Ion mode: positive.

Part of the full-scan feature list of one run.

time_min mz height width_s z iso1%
16.58 662.648 5.7e1 9 - -
16.58 692.685 5.0e1 5 - -
16.58 593.584 4.8e1 8 - -
16.58 672.630 4.7e1 15 - -
16.58 602.555 4.5e1 4 - -
16.58 649.632 4.5e1 3 - -
16.58 647.628 4.3e1 4 - -
16.58 700.669 4.1e1 4 - -
16.58 229.141 3.6e1 14 - -
16.58 631.599 3.6e1 5 - -
16.58 523.501 3.3e1 5 - -
16.58 710.672 3.2e1 4 - -
16.58 546.488 3.0e1 8 - -
16.58 732.733 2.8e1 4 - -
16.58 742.704 2.2e1 4 - -
16.59 623.619 5.1e1 9 - -
16.59 574.524 4.2e1 4 - -
16.59 577.542 4.1e1 6 - -
16.59 603.562 4.1e1 4 - -
16.59 537.512 3.5e1 12 - -
16.59 575.522 3.4e1 8 - -
16.59 535.493 2.8e1 11 - -
16.59 687.644 2.6e1 5 - -
16.59 587.511 2.1e1 7 - -
16.60 614.551 4.2e1 9 - -
16.60 718.708 4.2e1 9 - -
16.60 688.668 4.1e1 5 - -
16.60 589.552 3.7e1 4 - -
16.60 615.556 3.0e1 7 - -
16.60 655.592 3.0e1 3 - -
16.60 512.520 2.8e1 3 - -
16.61 590.566 5.4e1 3 - -
16.61 690.679 3.9e1 3 - -
16.61 689.649 3.5e1 4 - -
16.61 671.628 2.7e1 5 - -
16.61 498.504 2.2e1 4 - -
16.61 556.575 2.1e1 4 - -
16.62 622.615 6.2e1 4 - -
16.62 658.613 5.3e1 9 - -
16.62 593.572 5.0e1 17 - -
16.62 538.522 4.9e1 5 - -
16.62 635.623 4.8e1 18 - -
16.62 539.525 3.7e1 3 - -
16.62 540.550 3.5e1 7 - -
16.62 485.377 3.2e1 4 - -
16.62 602.563 5.9e1 6 - -
16.62 591.560 5.3e1 17 - -
16.62 686.661 3.6e1 6 - -
16.62 629.570 3.3e1 6 - -
16.62 553.540 3.2e1 3 - -
16.62 508.476 2.8e1 4 - -
16.62 673.626 2.5e1 4 - -
16.63 604.577 7.0e1 17 1 59
16.63 632.610 6.3e1 4 - -
16.63 226.954 5.6e1 19 - -
16.63 554.564 5.0e1 3 - -
16.63 561.497 2.4e1 5 - -
16.64 596.614 6.2e1 7 - -
16.64 102.128 3.3e1 32 - -
16.64 569.583 2.8e1 5 - -
16.65 279.160 7.8e1 3 - -
16.65 436.343 5.7e1 3 1 37
16.65 567.562 4.6e1 3 - -
16.65 658.628 3.9e1 4 - -
16.65 158.967 3.1e1 7 - -
16.66 582.596 6.2e1 22 - -
16.66 261.144 2.8e1 3 - -
16.66 586.519 2.8e1 4 - -
16.67 273.166 4.7e1 20 - -
16.67 574.535 4.4e1 7 - -
16.67 589.539 3.7e1 10 - -
16.67 675.650 3.4e1 7 - -
16.67 528.551 2.2e1 2 - -
16.67 667.691 2.2e1 4 - -
16.68 783.575 5.4e1 3 - -
16.68 631.589 4.3e1 8 - -
16.68 672.644 4.2e1 6 - -
16.68 588.553 3.9e1 4 - -
16.68 441.306 3.7e1 5 - -
16.68 534.491 2.8e1 5 - -
16.68 182.190 2.6e1 25 - -
16.68 677.674 2.2e1 4 - -
16.68 705.687 3.2e1 6 - -
16.68 570.596 3.1e1 5 - -
16.68 625.642 2.9e1 12 - -
16.68 687.635 2.7e1 4 - -
16.68 532.485 2.5e1 9 - -
16.68 708.628 1.9e1 4 - -
16.69 103.959 2.4e1 9 - -
16.69 471.336 2.4e1 7 - -
16.69 533.474 2.4e1 2 - -
16.70 636.633 8.0e1 7 - -
16.70 652.656 7.7e1 5 - -
16.70 650.654 6.6e1 9 - -
16.70 633.603 4.3e1 5 - -
16.70 628.580 3.3e1 5 - -
16.70 560.504 3.2e1 4 - -
16.70 496.478 3.1e1 5 - -
16.70 506.471 2.3e1 7 - -
16.71 265.964 5.6e1 31 - -
16.71 658.618 5.6e1 19 - -
16.71 688.665 5.2e1 8 - -
16.71 704.684 4.9e1 7 - -
16.71 581.582 4.3e1 5 - -
16.71 647.624 3.6e1 7 - -
16.71 304.977 2.3e1 5 - -
16.72 605.583 4.7e1 3 - -
16.72 621.602 4.5e1 8 - -
16.72 617.576 4.2e1 13 - -
16.72 694.676 4.2e1 4 - -
16.72 673.630 3.7e1 9 - -
16.72 569.584 3.1e1 3 - -
16.72 546.490 2.8e1 6 - -
16.72 855.195 2.6e1 7 - -
16.72 598.629 2.3e1 8 - -
16.72 535.501 2.2e1 5 - -
16.73 662.649 6.2e1 10 - -
16.73 678.668 6.0e1 3 - -
16.73 692.702 4.5e1 12 - -
16.73 623.630 4.4e1 4 - -
16.73 614.561 3.6e1 5 - -
16.73 720.711 3.5e1 5 - -
16.73 669.604 3.5e1 6 - -
16.73 677.668 3.5e1 4 - -
16.73 549.513 3.4e1 20 - -
16.73 615.563 3.1e1 6 - -
16.73 643.598 3.0e1 8 - -
16.73 639.556 2.5e1 6 - -
16.73 599.497 2.5e1 5 - -
16.73 548.509 4.2e1 8 - -
16.73 575.526 4.1e1 3 - -
16.73 522.498 3.4e1 11 - -
16.73 710.689 2.9e1 5 - -
16.73 556.576 2.4e1 4 - -
16.73 776.730 2.1e1 4 - -
16.73 541.560 1.9e1 4 - -
16.74 606.593 8.1e1 15 - -
16.74 646.622 6.7e1 18 - -
16.74 632.602 6.3e1 7 - -
16.74 563.528 3.5e1 26 - -
16.74 697.637 3.5e1 5 - -
16.74 671.616 3.2e1 10 - -
16.74 699.637 3.0e1 8 - -
16.74 443.332 2.8e1 10 - -
16.74 507.461 2.0e1 6 - -
16.75 638.653 5.7e1 9 - -
16.75 674.655 5.1e1 6 - -
16.75 574.526 4.2e1 11 - -
16.75 539.531 3.2e1 12 - -
16.75 215.127 3.2e1 14 - -
16.75 559.495 2.4e1 9 - -
16.75 492.449 2.0e1 9 - -
16.76 568.581 6.0e1 11 - -
16.76 579.568 5.1e1 7 - -
16.76 649.642 4.7e1 8 - -
16.76 690.667 4.6e1 5 - -
16.76 642.585 3.5e1 8 - -
16.76 744.742 2.2e1 3 - -
16.77 664.664 6.4e1 6 - -
16.77 651.652 4.1e1 7 - -
16.77 687.652 3.2e1 8 - -
16.77 217.103 2.2e1 6 - -
16.77 471.328 2.2e1 7 - -
16.77 485.354 2.0e1 5 - -
16.78 564.543 7.0e1 16 - -
16.78 538.533 5.5e1 11 - -
16.78 541.117 5.4e1 7 - -
16.78 702.687 4.1e1 4 - -
16.78 528.548 2.0e1 7 - -
16.79 618.593 7.0e1 6 - -
16.79 537.170 6.5e1 5 - -
16.79 631.577 4.3e1 3 - -
16.79 657.599 3.6e1 6 - -
16.79 656.601 3.6e1 7 - -
16.79 614.553 3.5e1 9 - -
16.79 427.291 3.5e1 5 - -
16.79 659.631 3.1e1 4 - -
16.79 338.341 2.8e1 5 - -
16.79 304.973 2.4e1 5 - -
16.79 612.649 2.3e1 4 - -
16.79 509.489 2.0e1 3 - -
16.79 623.618 5.2e1 5 - -
16.79 666.677 5.1e1 5 - -
16.79 576.549 4.6e1 3 - -
16.79 542.127 3.2e1 4 - -
16.79 589.554 3.0e1 4 - -
16.79 639.664 2.4e1 3 - -
16.79 494.465 2.4e1 10 - -
16.80 645.596 4.5e1 3 - -
16.80 538.164 3.8e1 7 - -
16.80 672.636 3.8e1 7 - -
16.80 512.523 3.3e1 8 - -
16.80 641.566 2.3e1 4 - -
16.80 492.456 2.2e1 3 - -
16.81 564.550 6.3e1 13 - -
16.81 593.587 4.8e1 4 - -
16.81 588.544 4.0e1 10 - -
16.81 629.568 3.7e1 4 - -
16.82 602.557 4.7e1 7 - -
16.82 338.345 3.0e1 2 - -
16.82 598.634 1.9e1 4 - -
16.82 373.263 1.9e1 4 - -
16.83 562.537 4.8e1 5 - -
16.83 540.554 4.7e1 5 - -
16.83 441.308 4.5e1 6 - -
16.83 572.523 3.0e1 4 - -
16.83 556.573 2.9e1 5 - -
16.83 436.345 2.1e1 5 - -
16.83 102.091 1.9e1 16 - -
16.84 622.624 7.4e1 6 - -
16.84 649.627 5.4e1 7 - -
16.84 637.640 4.3e1 4 - -
16.84 680.707 4.0e1 5 - -
16.84 510.499 3.3e1 6 1 42
16.84 598.620 3.2e1 6 - -
16.84 593.578 4.3e1 5 - -
16.84 613.531 3.3e1 4 - -
16.84 589.547 3.1e1 3 - -
16.84 764.714 2.5e1 4 - -
16.84 803.558 2.0e1 3 - -
16.85 634.628 7.2e1 8 - -
16.85 182.192 3.5e1 12 - -
16.85 698.655 3.1e1 12 - -
16.85 355.279 2.5e1 9 - -
16.85 514.524 2.2e1 12 - -
16.86 605.572 5.2e1 10 - -
16.86 642.596 5.1e1 10 - -
16.86 656.605 4.8e1 9 - -
16.86 633.596 4.8e1 5 - -
16.86 628.581 4.3e1 4 - -
16.86 229.141 3.7e1 16 - -
16.86 728.698 3.4e1 5 - -
16.86 732.723 3.1e1 4 - -
16.86 655.597 3.1e1 3 - -
16.86 687.651 2.8e1 10 - -
16.86 399.308 2.7e1 7 - -
16.87 622.616 7.2e1 9 - -
16.87 526.540 3.9e1 6 - -
16.87 522.502 3.8e1 3 - -
16.87 575.523 3.2e1 5 - -
16.87 547.487 2.9e1 3 - -
16.87 573.496 2.7e1 5 - -
16.88 620.603 8.5e1 5 1 64
16.88 265.963 6.5e1 10 - -
16.88 652.654 6.1e1 8 - -
16.88 644.606 5.3e1 8 - -
16.88 427.286 3.9e1 5 - -
16.88 512.512 3.2e1 8 - -
16.88 430.916 2.7e1 10 - -
16.88 654.687 2.6e1 6 - -
16.88 625.525 2.6e1 5 - -
16.88 549.506 2.6e1 7 - -
16.88 498.500 2.4e1 18 - -
16.88 362.927 2.4e1 7 - -
16.89 596.612 6.7e1 6 - -
16.89 706.686 5.2e1 8 - -
16.89 665.671 4.4e1 8 - -
16.89 536.519 4.1e1 11 - -
16.89 600.544 4.0e1 8 - -
16.89 669.594 3.2e1 9 - -
16.89 627.568 3.1e1 7 - -
16.89 572.514 2.3e1 4 - -
16.89 515.350 1.9e1 7 - -
16.90 662.654 6.7e1 15 - -
16.90 664.650 6.6e1 5 - -
16.90 536.510 5.5e1 5 - -
16.90 607.590 5.4e1 9 - -
16.90 635.611 5.0e1 9 - -
16.90 631.592 5.0e1 6 - -
16.90 696.647 3.6e1 5 - -
16.90 714.685 3.5e1 6 - -
16.90 522.492 3.3e1 5 - -
16.90 521.484 2.3e1 8 - -
16.90 531.456 2.3e1 6 - -
16.90 650.649 8.1e1 14 - -
16.90 604.580 7.6e1 7 - -
16.90 651.644 5.4e1 4 - -
16.90 677.661 5.1e1 5 - -
16.90 668.648 4.2e1 5 - -
16.90 560.512 4.1e1 14 - -
16.90 744.730 3.5e1 8 - -
16.90 567.558 3.5e1 6 - -
16.90 659.623 3.4e1 8 - -
16.90 587.525 3.0e1 7 - -
16.90 535.494 2.7e1 5 - -
16.90 719.696 2.6e1 5 - -
16.91 554.556 5.8e1 10 - -
16.91 690.675 5.2e1 3 - -
16.91 647.621 5.1e1 7 - -
16.91 609.610 4.8e1 14 - -
16.91 603.561 4.6e1 6 - -
16.91 565.545 4.5e1 15 - -
16.91 577.547 4.4e1 20 - -
16.91 469.926 2.2e1 6 - -
16.92 634.618 7.5e1 4 - -
16.92 552.548 6.4e1 20 - -
16.92 702.677 6.1e1 4 - -
16.92 129.988 4.6e1 22 - -
16.92 562.521 4.5e1 7 - -
16.92 663.658 4.3e1 10 - -
16.92 615.550 3.8e1 16 - -
16.92 670.628 3.6e1 4 - -
16.92 542.554 2.7e1 6 - -
16.92 598.626 2.6e1 4 - -
16.92 710.651 2.5e1 4 - -
16.92 471.332 2.1e1 3 - -
16.93 623.625 4.8e1 6 - -
16.93 661.631 4.7e1 10 - -
16.93 651.659 4.7e1 3 - -
16.93 617.576 4.4e1 8 - -
16.93 591.559 4.1e1 7 - -
16.93 696.661 3.5e1 4 - -
16.93 712.662 2.6e1 8 - -
16.93 533.481 2.2e1 5 - -
16.93 754.705 2.0e1 8 - -
16.93 598.614 2.0e1 5 - -
16.94 618.593 7.2e1 7 - -
16.94 633.606 5.5e1 6 - -
16.94 576.547 5.1e1 8 - -
16.94 637.630 4.7e1 4 - -
16.94 712.678 3.2e1 6 - -
16.94 599.529 3.0e1 4 - -
16.94 586.533 2.6e1 7 - -
16.94 569.585 2.4e1 5 - -
16.94 487.364 2.2e1 5 - -
16.95 548.506 4.3e1 3 - -
16.95 700.667 3.7e1 7 - -
16.95 575.538 3.2e1 3 - -
16.95 443.337 1.9e1 5 - -
16.96 611.512 2.0e1 4 - -
16.98 251.180 8.2e1 6 - -
16.98 211.171 4.5e1 6 - -
16.99 376.323 8.1e1 4 1 31
16.99 1274.923 7.2e1 4 - -
16.99 282.279 6.7e1 4 - -
16.99 975.547 5.4e1 5 - -
16.99 212.202 5.3e1 5 - -
16.99 175.148 4.6e1 4 - -
16.99 170.156 2.5e1 3 - -
16.99 191.146 2.3e1 4 - -
17.00 254.249 8.3e1 4 - -
17.00 376.315 8.1e1 4 - -
17.00 268.264 7.5e1 3 - -
17.00 240.231 6.7e1 4 - -
17.00 336.332 3.3e1 3 - -
17.00 184.171 3.2e1 3 - -
17.00 242.212 3.1e1 4 - -
17.00 1034.982 2.8e1 3 - -
17.00 1896.142 2.8e1 3 - -
17.00 296.295 2.8e1 5 - -
17.01 284.183 8.3e1 6 - -
17.01 193.161 6.0e1 6 - -
17.01 390.300 4.6e1 4 - -
17.01 198.188 4.1e1 3 - -
17.01 431.326 3.5e1 3 - -
17.01 587.528 2.8e1 3 - -
17.01 248.163 2.5e1 4 - -
17.01 573.502 2.0e1 2 - -
17.01 361.324 5.3e1 3 - -
17.01 643.586 3.6e1 5 - -
17.02 1066.568 4.5e1 4 1 65
17.02 659.614 3.9e1 4 - -
17.02 1021.653 2.1e1 4 - -
17.03 629.561 3.4e1 6 - -
17.04 593.398 4.2e1 7 - -
17.04 537.507 2.5e1 6 - -
17.04 622.437 2.4e1 5 - -
17.04 229.140 2.1e1 6 - -
17.05 413.266 7.0e1 6 - -
17.05 692.698 6.0e1 3 - -
17.05 593.409 4.0e1 8 - -
17.05 611.629 3.3e1 6 - -
17.05 928.549 3.2e1 8 - -
17.05 414.279 2.8e1 4 - -
17.05 471.338 2.5e1 3 - -
17.05 792.614 2.1e1 6 - -
17.06 610.617 7.7e1 5 - -
17.06 614.554 4.8e1 5 - -
17.06 667.679 3.3e1 5 - -
17.06 927.501 2.2e1 3 - -
17.06 741.704 2.1e1 3 - -
17.06 544.488 2.0e1 4 - -
17.06 644.611 6.4e1 3 - -
17.06 548.513 5.1e1 10 - -
17.06 565.547 5.1e1 4 - -
17.06 546.505 3.5e1 5 - -
17.06 570.594 3.5e1 3 - -
17.06 627.552 3.4e1 5 - -
17.06 551.536 3.3e1 6 - -
17.06 427.293 2.7e1 5 - -
17.07 609.610 6.7e1 4 - -
17.07 595.595 6.1e1 9 - -
17.07 524.515 6.0e1 5 1 46
17.07 645.604 5.8e1 6 - -
17.07 651.651 5.7e1 4 - -
17.07 915.455 5.2e1 6 - -
17.07 605.573 5.0e1 5 - -
17.07 677.662 5.0e1 8 - -
17.07 631.580 4.8e1 6 - -
17.07 182.191 3.0e1 5 - -
